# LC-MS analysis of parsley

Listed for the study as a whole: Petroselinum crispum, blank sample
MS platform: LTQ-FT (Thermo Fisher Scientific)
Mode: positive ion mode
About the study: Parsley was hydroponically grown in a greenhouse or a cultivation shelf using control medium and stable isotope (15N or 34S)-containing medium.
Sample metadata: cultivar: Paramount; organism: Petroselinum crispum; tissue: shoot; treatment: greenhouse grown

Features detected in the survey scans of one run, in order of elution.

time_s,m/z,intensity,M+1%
850,613.8893,4.5e4,-
850,690.6300,4.2e4,-
850,1104.9814,3.0e4,-
850,849.9972,2.9e4,-
850,334.1128,2.8e4,-
852,581.5760,6.0e4,-
852,690.6199,3.8e4,-
852,480.4358,3.8e4,-
852,344.0907,3.6e4,-
852,552.4992,3.2e4,-
854,526.1999,4.8e4,-
856,242.9900,1.3e5,7
858,581.6021,5.3e4,-
858,613.9081,3.5e4,-
858,480.4569,3.5e4,-
858,649.2173,3.5e4,-
858,736.6853,3.4e4,-
860,447.0167,5.1e4,-
864,581.5694,3.0e4,-
865,564.1761,1.2e5,26
865,585.1055,1.1e5,-
869,649.9977,3.3e4,-
871,354.0848,4.3e4,15
873,526.2142,3.6e4,-
875,650.0279,3.8e4,-
880,222.0607,4.0e4,-
880,355.1529,3.1e4,-
882,263.0161,3.1e4,-
884,704.2231,3.3e4,32
884,374.1111,2.9e4,-
886,492.1738,5.5e4,20
886,581.5791,4.0e4,-
886,526.1901,3.8e4,-
890,581.6051,4.0e4,-
890,723.1943,3.3e4,-
890,650.0265,3.1e4,-
892,263.0161,3.0e4,-
894,242.0867,2.8e4,-
895,526.1793,3.7e4,-
895,649.9831,3.3e4,-
897,702.2651,4.5e4,35
897,680.2232,3.6e4,-
899,230.9898,6.1e4,-
899,230.9889,4.5e4,-
899,210.0600,3.6e4,-
904,210.0603,6.1e4,-
906,183.0861,5.0e4,-
907,210.0604,1.2e5,8
907,581.5883,3.7e4,-
907,242.0870,3.0e4,-
909,588.0611,4.1e4,-
909,650.0184,3.4e4,-
911,552.1764,5.4e4,-
911,526.2007,3.5e4,-
915,437.9723,6.7e4,44
917,526.2228,3.3e4,-
919,230.9900,1.3e5,7
919,423.0167,6.6e4,16
919,361.1529,4.5e4,-
919,402.0873,3.2e4,-
919,650.0387,2.9e4,-
921,573.1057,5.0e4,21
921,589.0690,3.6e4,-
924,438.9800,4.3e4,-
927,361.1530,4.0e4,-
927,581.6018,3.0e4,-
937,183.0862,5.8e4,7
937,183.0857,4.8e4,9
942,526.2187,2.9e4,-
946,361.1529,2.8e4,-
946,526.2245,2.7e4,-
948,581.6117,3.2e4,-
948,650.0369,2.8e4,-
988,183.0862,3.6e4,-
1009,183.0859,3.5e4,-
1031,183.0862,3.3e4,11
1048,183.0860,2.9e4,14
1075,183.0859,3.4e4,-
1087,183.0862,2.8e4,-
1105,524.1967,3.8e4,-
1192,316.1598,2.9e4,15
1206,522.2021,5.3e4,21
1221,480.2069,3.4e4,18
1221,337.0891,2.9e4,-
1223,316.1599,9.3e4,8
1223,622.2177,2.8e4,24
1227,624.2338,1.0e5,26
1227,562.1431,3.0e4,-
1227,284.0974,2.9e4,-
1229,615.1741,1.4e5,-
1229,386.1474,7.2e4,-
1229,263.0871,5.6e4,-
1229,448.1844,5.6e4,-
1229,576.2066,5.4e4,-
1229,348.0702,4.7e4,-
1229,581.5841,4.5e4,-
1229,638.2131,3.9e4,-
1229,650.0027,3.8e4,-
1229,526.1980,3.7e4,-
1229,621.1862,3.6e4,28
1229,613.8944,3.2e4,-
1229,480.4438,3.1e4,-
1229,339.0919,3.0e4,-
1229,736.6667,3.0e4,-
1229,1381.2075,3.0e4,-
1229,544.1806,2.9e4,-
1231,332.5615,3.4e4,-
1231,750.1860,3.0e4,-
1232,526.2030,2.8e4,-
1234,581.5929,2.7e4,-
1238,386.1076,1.1e5,-
1238,222.0606,7.9e4,8
1238,336.1284,4.2e4,16
1240,210.0606,7.6e4,-
1244,210.0607,8.7e4,4
1244,374.1077,5.3e4,14
1244,324.1286,5.0e4,12
1246,314.1442,5.6e4,11
1246,437.9721,3.8e4,43
1248,210.0598,4.0e4,10
1248,478.1912,3.5e4,23
1262,332.1336,1.1e5,-
1278,256.1388,3.3e4,9
1281,370.2068,3.9e4,17
1287,360.1496,3.0e4,-
1326,307.0829,5.7e4,22
1326,613.1580,3.2e4,25
1339,226.1284,2.9e4,10
1351,307.0787,4.9e4,-
1455,384.2221,3.2e4,14
1455,581.5808,2.8e4,-
1457,368.1546,9.1e4,15
1459,649.9907,3.1e4,-
1459,474.2172,3.0e4,21
1461,444.2432,4.3e4,-
1461,581.5694,3.3e4,-
1461,526.1768,3.1e4,-
1463,526.1840,3.3e4,-
1465,382.2067,5.2e4,20
1481,182.0806,4.9e4,-
1486,581.5901,2.9e4,-
1490,182.0805,1.1e5,19
1490,182.0811,1.1e5,19
1490,524.1969,3.7e4,22
1492,351.1048,6.0e4,15
1492,546.2538,2.8e4,34
1494,256.1389,4.7e4,13
1500,370.2068,3.2e4,-
1512,581.6001,2.9e4,-
1512,650.0216,2.8e4,-
1512,526.2108,2.8e4,-
1514,526.2012,3.7e4,-
1514,581.5875,3.7e4,-
1514,650.0110,3.3e4,-
1515,444.2432,7.0e4,20
1515,613.8906,2.8e4,-
1519,581.5802,2.9e4,-
1521,704.2231,3.4e4,24
1531,351.1048,8.0e4,-
1534,358.2066,2.9e4,16
1536,649.2174,5.4e4,25
1536,666.2443,5.4e4,26
1538,330.1755,3.5e4,14
1540,270.1545,4.2e4,11
1544,382.2067,5.0e4,-
1548,358.1704,8.1e4,12
1550,680.2232,7.3e4,26
1550,663.1969,3.1e4,27
1556,481.1052,3.9e4,21
1561,394.1704,4.3e4,21
1578,383.1445,3.5e4,16
1582,422.1111,3.3e4,-
1584,330.1755,1.4e5,12
1584,358.2068,3.6e4,20
1584,335.1309,3.3e4,10
1584,313.1490,3.2e4,-
1603,481.1053,6.3e4,16
1605,282.1545,5.5e4,11
1617,394.1705,6.6e4,19
1621,382.2068,1.3e5,17
1631,314.1443,6.7e4,10
1639,282.1546,3.4e4,-
1643,239.0582,4.6e4,-
1645,603.2252,3.8e4,23
1651,239.0583,6.8e4,8
1653,350.0901,1.2e5,16
1655,445.1368,3.5e4,16
1655,284.1702,3.1e4,15
1657,427.1262,6.6e4,14
1657,282.1546,2.8e4,-
1661,414.1966,7.9e4,18
1669,603.2254,8.8e4,25
1669,582.2961,4.5e4,25
1669,448.2174,4.4e4,22
1671,328.1963,5.1e4,20
1673,395.1309,3.8e4,-
1679,427.1263,8.4e4,18
1679,445.1367,4.4e4,16
1681,282.1545,4.3e4,14
1683,267.1437,3.6e4,11
1685,284.1702,2.9e4,10
1687,466.1914,7.3e4,24
1691,526.2131,2.9e4,-
1697,380.1912,3.7e4,15
1699,363.1645,6.9e4,19
1701,394.1704,3.1e4,21
1707,382.2068,1.3e5,16
1707,409.1103,3.0e4,-
1713,614.2436,3.4e4,26
1715,402.2330,1.1e5,19
1715,357.1752,4.8e4,13
1717,432.2072,7.7e4,16
1717,379.1571,6.3e4,14
1725,354.2118,4.1e4,17
1725,512.2333,3.6e4,25
1731,409.1102,4.5e4,-
1733,372.1861,9.4e4,13
1735,457.1911,4.5e4,-
1735,399.1857,3.9e4,18
1737,434.2228,3.2e4,16
1737,526.1933,2.8e4,-
1739,455.1521,3.5e4,17
1739,458.1863,2.9e4,19
1741,320.1337,4.6e4,13
1747,364.1962,3.7e4,17
1747,512.2484,3.4e4,26
1751,601.2099,6.3e4,24
1751,580.2804,4.4e4,21
1751,428.1758,2.9e4,22
1753,166.0858,3.0e4,-
1755,334.1493,5.8e4,15
1765,448.2384,3.1e4,20
1767,469.1677,4.5e4,19
1769,530.2590,7.7e4,32
1769,581.6021,3.3e4,-
1769,650.0159,3.0e4,-
1769,526.2068,3.0e4,-
1771,166.0856,1.2e5,9
1771,622.2695,3.4e4,27
1773,594.2748,6.4e4,37
1773,770.1779,6.1e4,26
1773,576.2281,4.6e4,31
1773,581.5930,3.3e4,-
1773,526.2280,3.1e4,25
1775,166.0860,1.1e5,10
1775,528.2433,1.0e5,30
1775,616.2592,3.8e4,34
1777,662.3008,4.9e4,31
1777,581.5820,3.6e4,-
1777,520.2382,3.2e4,26
1777,650.0066,3.0e4,-
1779,518.2225,3.8e4,22
1779,547.2493,3.3e4,35
1781,166.0863,8.9e4,-
1781,382.1704,5.3e4,13
1781,508.2204,3.3e4,19
1783,334.1493,8.8e4,17
1787,335.1099,6.0e4,17
1787,370.1704,4.2e4,-
1789,297.1542,3.6e4,14
1793,328.1599,3.2e4,-
1798,372.1861,4.6e4,22
1798,286.1315,3.5e4,8
1800,325.1310,4.1e4,9
1804,532.2232,4.0e4,20
1806,580.2262,2.9e4,-
1808,370.1706,6.1e4,-
1814,328.1600,3.2e4,-
1816,327.1647,3.3e4,-
1822,446.2228,3.7e4,17
1824,746.3801,3.8e4,42
1824,403.1362,3.8e4,21
1826,418.1738,5.0e4,15
1826,624.3068,3.7e4,-
1827,401.1471,3.8e4,19
1829,581.5580,3.0e4,-
1831,365.1205,1.1e5,13
1831,372.2226,4.5e4,14
1831,349.1466,2.8e4,-
1832,220.1179,3.5e4,9
1834,327.1647,8.1e4,19
1836,401.2014,9.0e4,15
1838,423.1834,8.0e4,19
1838,497.2225,6.7e4,-
1838,446.2592,6.2e4,21
1838,514.2491,5.0e4,20
1838,482.2229,5.0e4,19
1838,581.5717,2.9e4,-
1844,347.1698,3.5e4,25
1844,370.1705,3.4e4,-
1846,220.1179,7.7e4,9
1846,450.1603,7.2e4,19
1846,882.2865,4.1e4,32
1846,478.2491,4.1e4,17
1848,499.1784,3.2e4,-
1850,476.2333,1.1e5,21
1850,497.1627,6.3e4,21
1850,746.2344,5.4e4,31
1850,468.2072,2.8e4,23
1856,368.2276,2.8e4,-
1858,364.1963,2.9e4,20
1860,370.1706,3.3e4,-
1863,425.2014,3.0e4,17
1867,492.2647,6.4e4,19
1867,513.1938,2.8e4,17
1871,368.2276,7.4e4,18
1875,364.1599,6.9e4,14
1881,506.1864,7.8e4,21
1885,413.2013,8.7e4,18
1885,430.2279,3.8e4,16
1887,339.0920,3.9e4,15
1892,546.2212,6.0e4,26
1898,314.1807,5.3e4,15
1904,480.1708,7.1e4,-
1910,668.3329,7.8e4,28
1912,418.2281,3.1e4,20
1917,689.2621,4.7e4,-
1920,466.1552,8.1e4,19
1932,624.1955,5.1e4,25
1932,323.1699,4.9e4,14
1934,369.1575,5.1e4,19
1934,414.1968,3.9e4,18
1934,404.1946,3.0e4,-
1939,490.2856,9.7e4,21
1939,283.1750,3.3e4,-
1940,467.2097,7.3e4,-
1940,548.1641,4.8e4,15
1942,624.2529,2.8e4,25
1947,496.2387,5.8e4,20
1949,408.1433,7.6e4,-
1955,384.1862,1.3e5,16
1955,392.1485,4.7e4,-
1955,386.1655,3.3e4,20
1955,206.0448,3.1e4,-
1957,526.1825,3.1e4,-
1959,480.2437,2.9e4,33
1961,480.2199,1.1e5,21
1963,416.2488,7.8e4,17
1965,581.5627,3.2e4,-
1965,526.1767,3.0e4,-
1967,649.9830,3.0e4,-
1969,393.1730,1.3e5,19
1969,724.3017,5.6e4,34
1971,693.3327,1.2e5,36
1971,347.1699,1.2e5,18
1971,710.3594,1.2e5,38
1971,385.1258,4.7e4,13
1973,498.2545,4.0e4,25
1974,468.2074,9.2e4,-
1976,611.1604,9.8e4,32
1976,526.1929,3.3e4,-
1978,581.5823,3.4e4,-
1978,650.0026,3.0e4,-
1980,590.2476,3.3e4,22
1982,298.0966,5.3e4,13
1984,520.1658,6.2e4,25
1984,330.2121,3.8e4,-
1984,253.1281,3.4e4,11
1986,536.2909,4.8e4,19
1988,291.0839,6.1e4,-
1990,354.1180,3.7e4,15
1990,298.1859,3.3e4,15
1992,712.3594,3.3e4,33
1998,471.2069,4.0e4,20
1998,498.2179,3.0e4,-
2000,413.1412,1.2e5,-
2000,339.0920,5.6e4,17
2000,378.1755,2.8e4,18
2002,307.1685,4.6e4,14
2004,866.3484,3.3e4,38
2008,498.2542,5.3e4,23
2008,875.8888,2.8e4,74
2010,481.1912,4.4e4,21
2010,438.1967,3.5e4,25
2012,386.2018,5.9e4,17
2012,503.1869,3.0e4,18
2022,366.2121,7.5e4,19
2024,566.3018,3.1e4,28
2024,581.5810,3.0e4,-
2028,506.2696,4.9e4,-
2028,445.2279,2.9e4,19
2030,534.3118,7.6e4,27
2030,511.2360,6.5e4,21
2036,483.1838,7.0e4,-
2038,882.3603,1.0e5,41
2038,433.1703,4.0e4,24
2038,774.3754,3.5e4,33
2040,471.1263,3.9e4,16
2040,581.5896,2.9e4,-
2043,318.1546,6.6e4,14
2043,529.2754,4.2e4,28
2047,292.1575,2.9e4,-
2049,505.2178,7.4e4,26
2049,634.2737,4.8e4,-
2051,553.2754,3.1e4,29
2053,773.2127,5.6e4,37
2055,413.1835,1.4e5,16
2055,637.2238,6.2e4,30
2055,476.2518,4.0e4,20
2055,526.2077,2.8e4,-
